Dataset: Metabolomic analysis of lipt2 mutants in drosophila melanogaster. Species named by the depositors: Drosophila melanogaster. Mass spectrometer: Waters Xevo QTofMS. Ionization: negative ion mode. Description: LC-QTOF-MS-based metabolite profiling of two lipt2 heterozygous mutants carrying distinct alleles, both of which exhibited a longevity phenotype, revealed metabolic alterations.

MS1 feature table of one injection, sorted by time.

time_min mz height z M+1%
0.11 60.017 7.1e0 - -
0.11 174.113 3.0e0 - -
0.12 89.028 4.1e0 - -
0.15 60.022 5.1e0 - -
0.23 218.012 4.1e0 - -
0.29 242.966 8.1e0 - -
0.35 772.916 1.2e1 - -
0.36 142.647 4.1e0 - -
0.38 143.978 1.0e1 - -
0.44 79.961 1.3e1 - -
0.45 85.031 7.2e0 - -
0.45 144.035 7.1e0 - -
0.46 880.273 1.5e1 - -
0.47 60.017 8.7e0 - -
0.47 90.025 7.3e0 - -
0.51 517.126 1.2e1 - -
0.51 742.227 1.0e1 - -
0.52 112.988 1.4e1 - -
0.52 142.020 9.1e0 - -
0.56 147.075 2.0e0 - -
0.57 155.069 4.1e0 - -
0.58 318.992 4.1e0 - -
0.64 112.986 1.3e1 - -
0.66 196.059 5.0e0 - -
0.67 105.020 2.0e0 - -
0.70 360.123 8.1e0 - -
0.71 142.023 9.1e0 - -
0.71 143.027 8.1e0 - -
0.72 151.023 8.1e0 - -
0.72 73.030 3.0e0 - -
0.72 248.046 2.0e0 - -
0.73 142.975 1.0e1 - -
0.77 279.041 9.1e0 - -
0.79 378.078 6.1e0 - -
0.81 114.057 8.1e0 - -
0.81 154.060 6.1e0 - -
0.84 105.021 3.0e0 - -
0.86 89.034 6.1e0 - -
0.86 128.956 3.0e0 - -
0.87 184.002 4.1e0 - -
